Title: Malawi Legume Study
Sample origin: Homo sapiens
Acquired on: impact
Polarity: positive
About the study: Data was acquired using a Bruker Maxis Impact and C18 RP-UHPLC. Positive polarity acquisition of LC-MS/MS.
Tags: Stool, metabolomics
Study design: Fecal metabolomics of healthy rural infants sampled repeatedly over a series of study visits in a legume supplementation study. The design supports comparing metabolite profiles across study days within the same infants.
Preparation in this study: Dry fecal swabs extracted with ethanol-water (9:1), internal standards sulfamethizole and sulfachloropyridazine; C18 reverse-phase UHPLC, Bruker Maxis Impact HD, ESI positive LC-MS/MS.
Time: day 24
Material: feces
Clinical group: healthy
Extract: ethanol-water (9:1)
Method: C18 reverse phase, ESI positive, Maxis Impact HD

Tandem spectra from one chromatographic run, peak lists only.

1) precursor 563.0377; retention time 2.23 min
561.214 / 4
547.259 / 4
495.885 / 4
492.567 / 4
488.389 / 4
479.199 / 3
399.062 / 3
388.880 / 4
370.810 / 3
363.015 / 4
345.005 / 4
311.025 / 3
310.177 / 5
297.992 / 3
295.014 / 16
294.016 / 17
293.014 / 100
292.962 / 5
290.885 / 3
290.016 / 3
272.040 / 3
271.004 / 3
253.997 / 3
250.009 / 3
247.888 / 3
235.988 / 3
170.096 / 3
156.011 / 10

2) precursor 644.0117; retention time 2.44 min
644.011 / 100
641.524 / 7
641.018 / 12
622.031 / 9
603.406 / 8
594.936 / 8
583.286 / 8
581.056 / 6
561.513 / 7
554.005 / 7
553.203 / 6
531.045 / 6
513.391 / 7
493.042 / 6
447.368 / 6
446.050 / 5
444.224 / 6
443.152 / 7
436.001 / 6
427.980 / 6
400.310 / 8
398.778 / 7
313.205 / 7
299.042 / 6
240.000 / 6
203.101 / 7
198.994 / 7
157.046 / 5

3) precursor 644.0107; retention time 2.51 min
644.012 / 100
642.339 / 7
641.749 / 8
623.936 / 6
612.728 / 6
602.029 / 8
580.783 / 6
576.911 / 10
564.151 / 5
553.847 / 6
527.368 / 5
526.979 / 6
517.510 / 7
486.221 / 10
477.994 / 8
469.184 / 8
461.078 / 7
436.918 / 6
395.049 / 6
385.034 / 7
372.759 / 6
331.120 / 6
309.228 / 11
277.049 / 7
213.123 / 6
192.075 / 5
159.009 / 6
89.111 / 7

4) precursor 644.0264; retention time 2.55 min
640.969 / 60
607.204 / 70
602.016 / 58
554.515 / 62
553.980 / 60
533.711 / 100
520.417 / 65
509.067 / 73
503.611 / 70
471.919 / 70
462.004 / 55
443.471 / 73
437.512 / 55
429.180 / 58
417.889 / 97
404.013 / 58
401.941 / 55
392.152 / 58
386.036 / 58
358.980 / 73
317.167 / 55
298.149 / 58
287.038 / 68
280.902 / 73
268.953 / 70
234.923 / 80
226.969 / 55
118.087 / 73

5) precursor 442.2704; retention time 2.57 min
442.264 / 100
440.255 / 84
440.142 / 8
439.216 / 10
420.502 / 9
413.931 / 10
408.920 / 10
398.203 / 8
392.666 / 9
387.363 / 11
386.995 / 12
369.123 / 11
349.428 / 13
335.740 / 12
334.923 / 8
320.106 / 8
304.089 / 8
294.214 / 36
293.182 / 7
293.066 / 9
279.072 / 8
277.182 / 10
206.117 / 66
205.139 / 11
183.075 / 9
117.996 / 8
99.992 / 10
86.097 / 15

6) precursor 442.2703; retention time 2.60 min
442.264 / 100
439.208 / 12
392.998 / 10
392.191 / 11
378.445 / 16
371.001 / 9
359.650 / 11
356.020 / 15
334.872 / 9
317.100 / 17
304.144 / 9
296.224 / 9
294.222 / 10
293.093 / 13
293.047 / 8
285.087 / 9
269.165 / 10
260.934 / 12
238.151 / 13
237.971 / 10
237.031 / 9
206.121 / 49
205.131 / 12
176.040 / 14
156.076 / 9
150.092 / 10
124.018 / 9
116.073 / 11

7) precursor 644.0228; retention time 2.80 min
622.011 / 65
603.041 / 48
600.189 / 52
592.081 / 83
568.522 / 72
562.008 / 50
554.504 / 59
552.496 / 85
541.952 / 52
534.141 / 67
498.993 / 50
485.750 / 100
484.319 / 65
477.993 / 59
463.359 / 78
456.743 / 61
434.739 / 57
408.899 / 50
401.024 / 74
400.986 / 76
394.971 / 96
383.965 / 70
371.014 / 61
350.999 / 54
254.110 / 87
243.104 / 52
234.900 / 70
221.865 / 70

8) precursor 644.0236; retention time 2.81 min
641.012 / 76
640.345 / 42
637.965 / 77
580.631 / 40
578.969 / 42
563.514 / 76
546.707 / 49
541.132 / 57
532.540 / 57
522.894 / 64
522.326 / 40
519.867 / 42
491.124 / 53
485.725 / 51
481.590 / 53
458.156 / 43
457.233 / 40
456.720 / 100
456.253 / 43
450.932 / 49
450.032 / 42
438.040 / 49
414.934 / 59
396.393 / 60
357.931 / 57
327.238 / 62
226.876 / 62
153.097 / 55

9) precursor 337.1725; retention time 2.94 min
333.227 / 56
332.220 / 38
331.174 / 37
331.018 / 33
323.937 / 37
320.115 / 48
314.819 / 32
302.124 / 30
301.116 / 29
294.937 / 30
283.118 / 38
280.851 / 84
272.877 / 38
268.045 / 32
259.093 / 27
241.096 / 57
232.946 / 32
219.028 / 25
195.017 / 41
182.083 / 68
178.985 / 32
164.070 / 100
129.103 / 65
120.081 / 41
119.085 / 51

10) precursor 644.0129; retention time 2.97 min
644.007 / 100
641.610 / 8
636.719 / 8
622.025 / 10
604.958 / 10
602.011 / 11
590.822 / 11
590.174 / 13
569.066 / 8
561.204 / 7
556.861 / 7
544.496 / 8
532.095 / 13
530.636 / 7
520.855 / 7
513.600 / 11
508.364 / 7
487.203 / 9
479.490 / 6
404.885 / 6
387.134 / 9
303.058 / 6
301.911 / 7
290.959 / 7
285.005 / 7
260.114 / 8
253.165 / 6
189.031 / 7

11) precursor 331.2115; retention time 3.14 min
331.208 / 100
329.187 / 12
310.106 / 6
308.934 / 5
300.026 / 8
298.854 / 9
294.056 / 8
290.994 / 7
288.919 / 5
287.202 / 8
281.982 / 5
281.125 / 5
275.028 / 6
270.141 / 6
259.058 / 5
253.195 / 8
248.962 / 7
246.957 / 6
241.091 / 9
240.244 / 7
233.070 / 6
213.131 / 5
208.997 / 8
156.073 / 7
133.085 / 6
131.084 / 5
112.998 / 8
85.100 / 6

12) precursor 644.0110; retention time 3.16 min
644.009 / 100
641.003 / 11
640.965 / 7
609.738 / 8
605.179 / 11
587.669 / 8
581.373 / 8
572.250 / 8
553.411 / 10
546.972 / 9
538.776 / 9
531.006 / 7
504.015 / 10
496.864 / 7
493.556 / 7
481.167 / 7
471.187 / 7
465.146 / 8
413.981 / 7
404.702 / 7
362.846 / 7
326.040 / 9
318.906 / 9
318.135 / 8
287.129 / 10
286.888 / 9
214.127 / 7
149.104 / 7

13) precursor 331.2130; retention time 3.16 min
331.211 / 100
329.193 / 13
321.872 / 9
320.195 / 14
315.108 / 9
313.197 / 12
312.225 / 6
302.946 / 7
283.109 / 7
267.985 / 7
265.182 / 7
261.984 / 7
252.126 / 13
244.022 / 6
242.100 / 7
239.088 / 8
237.028 / 6
228.867 / 6
208.131 / 9
185.128 / 9
184.992 / 6
169.870 / 7
166.998 / 12
166.085 / 11
161.012 / 7
149.061 / 18
114.054 / 8
83.087 / 9

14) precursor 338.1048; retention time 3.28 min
338.105 / 100
330.164 / 22
320.341 / 35
316.758 / 32
314.855 / 20
313.013 / 19
295.131 / 20
292.891 / 21
287.896 / 23
275.126 / 21
255.120 / 37
249.065 / 23
239.005 / 24
232.120 / 20
230.983 / 18
223.137 / 19
192.074 / 28
192.031 / 18
186.068 / 32
185.068 / 30
176.999 / 23
169.093 / 19
162.004 / 45
156.096 / 26
149.052 / 32
138.092 / 23
120.015 / 25
80.948 / 23

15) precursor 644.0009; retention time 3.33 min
644.009 / 100
641.304 / 14
640.948 / 10
595.933 / 11
591.939 / 9
571.216 / 9
556.053 / 10
544.038 / 10
538.115 / 8
520.308 / 11
500.190 / 10
436.977 / 9
416.701 / 12
387.206 / 10
373.380 / 13
331.223 / 8
329.168 / 11
303.115 / 8
292.884 / 11
279.172 / 10
272.010 / 12
261.167 / 8
215.039 / 9
201.042 / 15
195.175 / 8
187.125 / 9
137.079 / 11
80.049 / 9

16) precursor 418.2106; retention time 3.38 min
418.209 / 100
405.402 / 9
399.201 / 8
398.012 / 11
379.008 / 10
376.217 / 13
371.128 / 9
371.101 / 8
349.947 / 8
327.953 / 8
324.043 / 8
312.937 / 11
295.141 / 19
294.136 / 80
281.863 / 10
266.838 / 8
263.093 / 12
253.089 / 11
249.132 / 11
238.078 / 8
236.125 / 13
234.120 / 9
233.105 / 12
210.052 / 9
209.107 / 8
209.084 / 10
182.994 / 11
101.022 / 8

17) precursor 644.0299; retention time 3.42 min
642.069 / 52
641.260 / 100
641.008 / 71
632.627 / 48
583.107 / 63
581.023 / 69
579.935 / 79
558.173 / 56
553.080 / 56
544.080 / 48
534.434 / 67
504.675 / 46
497.423 / 52
470.937 / 67
460.046 / 50
449.739 / 67
436.151 / 87
404.144 / 48
398.973 / 46
392.431 / 46
334.897 / 44
328.123 / 73
327.061 / 56
303.189 / 50
275.172 / 48
192.878 / 56
180.066 / 69
137.089 / 48

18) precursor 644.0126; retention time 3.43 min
644.010 / 100
641.245 / 10
607.877 / 8
583.097 / 8
570.004 / 9
567.109 / 8
553.949 / 7
553.198 / 7
552.083 / 7
540.573 / 11
538.921 / 8
534.239 / 9
532.206 / 13
526.009 / 9
525.340 / 9
520.658 / 7
515.576 / 12
493.021 / 8
482.484 / 7
461.134 / 16
458.158 / 8
452.771 / 10
440.131 / 9
353.066 / 7
329.051 / 9
283.023 / 11
197.977 / 7
169.030 / 10

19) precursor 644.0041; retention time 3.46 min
644.010 / 100
640.340 / 11
624.210 / 9
602.275 / 10
582.079 / 10
580.459 / 9
555.669 / 10
550.024 / 7
549.540 / 10
536.525 / 8
531.117 / 10
520.373 / 10
514.684 / 9
504.101 / 9
467.250 / 9
456.982 / 8
453.471 / 11
452.988 / 10
415.770 / 10
359.153 / 8
346.912 / 8
339.982 / 7
283.878 / 9
243.107 / 10
226.021 / 7
218.996 / 10
172.073 / 7
171.116 / 7

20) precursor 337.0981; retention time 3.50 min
335.143 / 45
334.873 / 43
332.936 / 43
331.213 / 100
315.133 / 69
312.910 / 35
294.968 / 53
285.120 / 49
261.049 / 35
260.929 / 35
250.944 / 59
239.020 / 61
233.108 / 39
228.913 / 35
194.194 / 37
194.124 / 41
178.025 / 47
177.904 / 43
172.943 / 37
156.978 / 73
155.014 / 57
151.002 / 33
137.060 / 39
126.082 / 61
118.034 / 63
105.063 / 59
85.102 / 53

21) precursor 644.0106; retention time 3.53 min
644.007 / 100
620.096 / 10
619.838 / 10
590.027 / 9
576.550 / 14
553.560 / 8
540.646 / 8
540.018 / 8
529.639 / 9
525.417 / 8
480.574 / 9
473.013 / 10
412.123 / 10
393.198 / 8
376.652 / 10
367.904 / 9
362.861 / 8
345.177 / 9
339.230 / 10
306.296 / 10
301.006 / 8
286.988 / 9
285.107 / 8
236.041 / 8
227.160 / 8
174.086 / 8
147.105 / 8
109.979 / 9

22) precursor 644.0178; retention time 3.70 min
644.009 / 100
624.420 / 9
580.953 / 11
558.253 / 9
546.006 / 13
542.176 / 10
534.989 / 8
529.707 / 10
527.878 / 10
497.608 / 10
487.035 / 8
475.682 / 11
464.456 / 10
450.081 / 9
441.174 / 9
438.729 / 10
427.151 / 16
409.124 / 10
388.206 / 11
378.955 / 13
376.368 / 10
359.101 / 9
335.122 / 8
299.127 / 11
268.946 / 9
202.091 / 9
184.979 / 9
170.995 / 15

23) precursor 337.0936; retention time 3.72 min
334.123 / 50
328.152 / 54
325.161 / 72
324.143 / 52
320.127 / 76
316.129 / 54
316.062 / 54
315.139 / 76
312.901 / 44
308.926 / 50
308.902 / 48
301.066 / 42
298.101 / 68
293.103 / 66
288.896 / 50
262.113 / 64
261.136 / 58
248.934 / 54
236.195 / 42
225.987 / 60
223.097 / 80
220.997 / 70
183.053 / 46
182.047 / 100
172.947 / 42
167.022 / 42
134.974 / 46
79.055 / 58

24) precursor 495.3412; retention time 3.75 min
495.345 / 100
477.324 / 16
474.133 / 12
462.265 / 11
459.319 / 19
442.314 / 12
441.308 / 27
425.283 / 13
424.300 / 16
421.719 / 13
411.826 / 11
384.951 / 12
371.260 / 11
337.254 / 20
327.797 / 12
306.929 / 10
302.931 / 10
301.144 / 12
297.183 / 10
274.931 / 17
217.901 / 11
183.122 / 9
171.041 / 16
162.035 / 16
141.014 / 9
131.089 / 10
115.960 / 9
83.087 / 10

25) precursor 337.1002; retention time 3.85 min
335.148 / 53
321.124 / 100
321.102 / 53
312.966 / 58
312.919 / 47
311.956 / 49
298.167 / 47
294.940 / 51
287.100 / 56
285.006 / 51
283.174 / 47
281.085 / 60
279.153 / 67
268.021 / 65
258.110 / 60
256.993 / 72
254.813 / 49
250.108 / 70
249.162 / 44
247.174 / 47
239.969 / 72
234.913 / 67
223.155 / 67
203.071 / 72
151.041 / 60
131.053 / 44
124.078 / 70
119.962 / 44

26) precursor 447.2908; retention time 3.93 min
447.288 / 100
445.249 / 6
440.170 / 5
430.325 / 5
429.328 / 5
424.977 / 4
414.128 / 4
413.017 / 4
412.236 / 4
404.286 / 3
402.071 / 6
400.005 / 4
391.167 / 5
388.961 / 5
375.872 / 3
374.413 / 4
365.789 / 4
355.263 / 4
353.246 / 5
339.231 / 5
337.213 / 4
329.952 / 3
239.156 / 3
231.013 / 4
223.951 / 4
189.071 / 4
169.101 / 5
85.103 / 4

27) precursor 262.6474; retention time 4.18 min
261.129 / 12
254.138 / 9
245.092 / 11
239.824 / 9
233.125 / 47
224.123 / 100
215.115 / 14
213.144 / 12
213.092 / 9
211.121 / 10
206.111 / 13
196.097 / 22
193.120 / 14
185.048 / 11
176.078 / 11
169.103 / 11
161.080 / 15
154.066 / 12
153.090 / 10
144.074 / 17
143.085 / 12
140.065 / 9
134.043 / 10
133.100 / 18
128.053 / 9
123.081 / 17
119.083 / 11
107.089 / 9

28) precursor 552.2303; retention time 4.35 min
552.227 / 16
540.661 / 11
531.220 / 9
530.220 / 34
529.213 / 100
512.204 / 14
511.204 / 36
494.193 / 10
493.203 / 10
477.562 / 10
467.085 / 11
442.060 / 9
432.247 / 8
431.252 / 15
413.242 / 28
396.235 / 11
395.296 / 10
395.217 / 19
357.276 / 13
349.066 / 11
273.005 / 8
269.088 / 10
254.135 / 9
227.203 / 11
221.137 / 10
177.114 / 11
163.146 / 8
160.008 / 8

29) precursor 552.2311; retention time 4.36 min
538.961 / 8
536.316 / 8
531.216 / 17
530.222 / 58
530.182 / 7
529.214 / 100
513.188 / 7
511.202 / 56
494.197 / 9
493.191 / 17
449.264 / 12
432.251 / 10
431.243 / 26
430.692 / 10
414.245 / 13
413.239 / 40
397.226 / 9
396.229 / 14
395.220 / 11
363.074 / 7
362.928 / 9
274.119 / 7
263.091 / 8
190.956 / 8
177.108 / 7
163.142 / 8
133.083 / 10
102.072 / 7

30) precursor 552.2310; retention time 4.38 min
550.415 / 6
547.225 / 6
535.226 / 6
533.204 / 7
531.210 / 8
530.216 / 33
529.213 / 100
513.225 / 8
512.207 / 10
511.204 / 58
510.226 / 6
509.234 / 6
508.053 / 7
494.206 / 13
493.196 / 27
449.259 / 10
431.244 / 19
417.234 / 6
414.238 / 14
413.237 / 56
395.224 / 17
378.752 / 6
343.066 / 6
271.120 / 7
269.110 / 7
261.085 / 6
136.920 / 6
114.089 / 6

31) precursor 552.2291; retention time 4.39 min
552.234 / 8
547.243 / 5
531.266 / 4
531.212 / 12
530.214 / 14
529.213 / 100
513.197 / 3
512.208 / 5
511.203 / 31
505.601 / 3
494.195 / 12
493.191 / 22
449.258 / 9
432.254 / 8
431.249 / 15
416.245 / 3
414.237 / 9
413.236 / 32
396.231 / 3
395.228 / 17
365.083 / 3
357.274 / 4
349.144 / 3
269.092 / 3
249.074 / 4
201.170 / 5
163.146 / 7
122.108 / 4

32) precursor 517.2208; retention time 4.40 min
517.222 / 67
515.043 / 7
514.240 / 7
506.717 / 7
501.222 / 10
481.047 / 8
460.067 / 10
457.220 / 7
447.509 / 11
407.032 / 7
406.123 / 7
393.015 / 9
377.245 / 8
352.816 / 8
344.084 / 10
335.254 / 9
324.139 / 12
232.031 / 10
227.055 / 9
214.897 / 8
214.019 / 8
204.184 / 7
189.166 / 7
188.073 / 8
162.113 / 20
145.115 / 12
142.937 / 100
140.065 / 7

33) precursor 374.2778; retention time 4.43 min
374.281 / 12
372.250 / 9
357.278 / 36
356.265 / 35
355.262 / 100
355.147 / 13
331.218 / 13
313.195 / 9
254.201 / 8
245.152 / 9
229.163 / 8
227.177 / 12
223.172 / 11
221.140 / 8
215.177 / 15
213.163 / 11
207.137 / 10
201.164 / 9
199.150 / 11
195.139 / 12
187.147 / 10
173.134 / 37
161.129 / 19
159.117 / 28
151.118 / 10
147.115 / 28
133.101 / 21
131.089 / 10

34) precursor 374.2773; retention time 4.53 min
374.277 / 12
357.269 / 3
356.266 / 29
355.263 / 100
337.253 / 5
319.242 / 3
273.184 / 3
255.209 / 3
254.202 / 5
247.169 / 4
245.153 / 7
239.180 / 11
227.179 / 5
213.164 / 6
211.148 / 3
199.148 / 6
197.132 / 2
185.132 / 5
183.117 / 2
173.132 / 2
171.117 / 3
159.116 / 6
157.101 / 3
147.117 / 3
145.101 / 6
133.101 / 3
131.086 / 2
119.085 / 3

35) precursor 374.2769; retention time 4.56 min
374.277 / 9
357.270 / 3
356.267 / 28
355.263 / 100
337.253 / 6
319.241 / 2
273.185 / 3
255.211 / 3
254.203 / 6
247.168 / 2
245.153 / 8
239.180 / 9
227.179 / 4
227.144 / 3
213.164 / 5
211.147 / 2
199.148 / 5
197.133 / 2
185.133 / 4
173.132 / 3
171.117 / 3
159.117 / 5
157.101 / 2
147.117 / 2
145.101 / 6
133.101 / 3
131.085 / 2
119.086 / 3

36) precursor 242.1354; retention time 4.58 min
242.135 / 74
233.131 / 100
232.131 / 4
224.126 / 53
215.120 / 18
206.113 / 6
203.098 / 5
197.112 / 5
197.090 / 3
192.093 / 3
191.109 / 4
190.089 / 5
187.148 / 4
187.086 / 3
184.095 / 6
178.080 / 3
177.086 / 15
176.021 / 4
170.076 / 12
165.115 / 5
165.094 / 7
161.070 / 4
157.019 / 6
147.118 / 5
121.098 / 4
107.086 / 4
93.070 / 6
81.069 / 8

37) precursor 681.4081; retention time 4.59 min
678.370 / 11
666.322 / 14
659.867 / 11
652.388 / 10
651.388 / 8
633.924 / 19
632.917 / 100
632.414 / 38
623.408 / 9
612.821 / 8
535.725 / 9
478.496 / 10
471.039 / 13
466.258 / 11
465.252 / 72
456.231 / 9
447.254 / 14
438.744 / 8
429.227 / 9
419.272 / 14
411.215 / 11
373.272 / 27
356.263 / 13
355.265 / 49
335.008 / 9
323.069 / 10
246.154 / 10
223.042 / 9

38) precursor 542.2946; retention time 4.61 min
542.296 / 22
525.260 / 7
517.280 / 8
513.041 / 7
497.109 / 10
488.303 / 9
483.211 / 19
479.108 / 6
465.257 / 25
462.011 / 6
461.263 / 7
457.442 / 7
457.330 / 6
445.202 / 8
442.339 / 13
441.334 / 23
441.111 / 7
430.235 / 6
429.227 / 9
426.181 / 9
356.694 / 6
347.125 / 11
303.167 / 10
291.223 / 8
233.172 / 6
165.842 / 6
162.113 / 100
150.059 / 7

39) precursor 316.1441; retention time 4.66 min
316.144 / 13
311.930 / 4
307.059 / 4
304.171 / 7
303.170 / 24
296.100 / 4
259.071 / 7
258.064 / 13
255.765 / 4
255.163 / 4
254.073 / 7
248.091 / 5
246.164 / 4
242.077 / 7
240.053 / 23
222.041 / 19
214.075 / 4
204.023 / 4
196.069 / 4
181.101 / 12
180.103 / 100
178.053 / 8
175.889 / 5
160.042 / 4
149.061 / 6
136.112 / 7
124.076 / 16
120.078 / 7

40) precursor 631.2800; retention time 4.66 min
631.284 / 100
587.305 / 13
579.851 / 6
508.227 / 10
507.201 / 9
453.196 / 6
452.181 / 8
405.137 / 7
401.135 / 8
399.367 / 6
399.123 / 7
382.125 / 11
377.138 / 6
376.432 / 6
366.146 / 16
365.136 / 49
359.132 / 8
347.131 / 25
347.096 / 7
341.122 / 6
339.104 / 6
329.116 / 13
258.065 / 15
241.092 / 7
204.037 / 6
193.074 / 6
180.139 / 6
163.152 / 8

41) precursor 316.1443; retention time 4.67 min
316.147 / 7
304.170 / 6
303.171 / 36
303.120 / 3
285.820 / 2
259.186 / 2
258.063 / 9
254.072 / 3
242.069 / 4
240.053 / 17
236.064 / 2
224.062 / 3
222.045 / 14
206.049 / 2
204.032 / 5
196.065 / 6
181.109 / 8
180.102 / 100
178.054 / 3
168.102 / 2
150.062 / 4
149.060 / 13
138.094 / 3
125.075 / 3
124.077 / 8
121.089 / 3
120.081 / 4
105.037 / 3

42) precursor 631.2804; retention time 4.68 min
631.281 / 100
624.796 / 4
535.740 / 4
522.228 / 4
509.206 / 11
508.210 / 9
506.193 / 10
452.178 / 5
401.132 / 5
400.133 / 7
399.125 / 7
377.130 / 7
365.139 / 49
359.130 / 10
355.127 / 5
348.129 / 9
347.127 / 47
347.087 / 5
330.007 / 4
329.116 / 10
303.174 / 20
240.053 / 10
236.063 / 9
228.052 / 4
224.059 / 5
222.044 / 9
204.033 / 8
180.101 / 11

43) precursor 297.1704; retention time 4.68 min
291.173 / 13
272.098 / 6
259.932 / 7
250.963 / 6
239.240 / 5
235.130 / 25
235.107 / 6
211.123 / 17
181.107 / 11
180.102 / 72
179.092 / 13
172.088 / 17
172.062 / 6
167.085 / 6
166.084 / 100
165.078 / 7
164.075 / 9
154.076 / 37
148.077 / 6
140.075 / 9
136.076 / 20
132.078 / 16
131.073 / 31
126.092 / 33
125.090 / 12
124.073 / 15
120.077 / 5
107.087 / 6

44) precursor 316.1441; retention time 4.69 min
316.144 / 7
305.173 / 5
304.177 / 12
303.210 / 3
303.172 / 59
303.129 / 4
258.065 / 13
255.171 / 4
251.227 / 3
247.112 / 3
242.069 / 6
240.054 / 11
239.028 / 4
223.045 / 3
222.042 / 15
204.031 / 7
202.759 / 4
196.059 / 6
181.110 / 11
180.100 / 100
178.052 / 5
166.088 / 16
149.060 / 19
138.091 / 4
134.095 / 4
125.079 / 5
124.076 / 9
120.082 / 4

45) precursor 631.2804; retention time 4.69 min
631.280 / 100
587.284 / 5
514.344 / 5
508.210 / 7
506.195 / 14
452.194 / 10
401.136 / 8
400.130 / 6
399.126 / 5
382.349 / 5
377.144 / 5
366.141 / 5
365.138 / 44
359.121 / 8
347.128 / 46
347.090 / 8
329.115 / 11
320.856 / 6
307.116 / 5
303.169 / 10
272.082 / 5
258.065 / 7
254.074 / 7
240.052 / 17
222.041 / 5
217.885 / 4
163.149 / 5
139.091 / 5

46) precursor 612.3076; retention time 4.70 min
593.335 / 9
593.267 / 6
508.226 / 10
490.229 / 14
464.483 / 8
452.181 / 7
431.255 / 9
413.236 / 7
389.269 / 6
367.168 / 10
347.132 / 10
344.128 / 7
336.082 / 6
336.014 / 6
326.155 / 13
325.149 / 46
314.152 / 14
313.153 / 100
304.168 / 13
303.173 / 22
281.168 / 8
202.085 / 67
190.959 / 8
181.102 / 6
180.103 / 37
179.021 / 6
146.049 / 6
124.076 / 6

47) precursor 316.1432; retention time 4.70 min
316.142 / 11
312.102 / 4
304.175 / 10
303.170 / 45
292.116 / 5
291.066 / 4
277.193 / 3
258.840 / 4
258.064 / 9
246.154 / 3
240.054 / 19
225.060 / 4
224.054 / 6
222.042 / 12
206.053 / 4
204.031 / 6
196.065 / 4
181.105 / 12
180.102 / 100
178.056 / 6
175.119 / 3
151.139 / 4
149.059 / 12
139.008 / 4
134.094 / 4
124.075 / 14
121.066 / 5
95.067 / 4

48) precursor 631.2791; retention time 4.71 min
631.278 / 100
628.375 / 8
570.248 / 9
547.578 / 7
523.414 / 6
519.034 / 6
508.215 / 11
506.196 / 17
473.190 / 7
464.108 / 6
452.189 / 11
383.132 / 8
366.144 / 11
365.137 / 43
359.142 / 9
347.128 / 47
329.128 / 16
311.786 / 6
303.164 / 6
299.135 / 10
295.222 / 6
258.067 / 14
241.065 / 7
240.887 / 8
240.069 / 7
236.056 / 8
222.045 / 15
180.095 / 10

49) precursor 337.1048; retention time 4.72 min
337.105 / 75
330.118 / 7
329.124 / 9
318.150 / 6
317.151 / 11
316.146 / 40
315.134 / 5
304.173 / 7
303.208 / 6
303.169 / 69
303.013 / 6
258.066 / 16
242.081 / 5
240.037 / 9
231.132 / 6
222.042 / 18
222.021 / 6
210.061 / 5
197.067 / 7
193.847 / 6
181.104 / 11
180.101 / 100
180.039 / 6
178.052 / 6
164.034 / 6
134.100 / 6
120.082 / 7
120.030 / 7

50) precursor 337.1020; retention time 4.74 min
337.103 / 100
335.190 / 8
325.973 / 9
319.188 / 9
316.147 / 31
315.145 / 11
314.146 / 7
311.169 / 9
310.923 / 8
308.098 / 7
305.980 / 7
303.173 / 23
291.126 / 9
242.063 / 8
240.054 / 21
240.023 / 10
222.046 / 17
216.067 / 7
200.061 / 8
196.069 / 9
196.045 / 7
181.108 / 9
180.099 / 26
180.054 / 7
165.013 / 9
138.094 / 7
120.081 / 7
97.083 / 7

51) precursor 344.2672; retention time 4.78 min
329.189 / 63
325.260 / 100
324.240 / 43
316.115 / 53
303.177 / 55
268.945 / 51
242.096 / 57
223.165 / 41
219.139 / 71
216.183 / 51
215.950 / 41
209.146 / 41
187.148 / 51
181.128 / 55
180.105 / 84
175.009 / 45
163.115 / 71
163.079 / 53
162.099 / 43
161.131 / 80
147.115 / 78
135.118 / 47
133.101 / 73
131.086 / 57
119.087 / 84
107.083 / 55
85.029 / 57
83.086 / 47
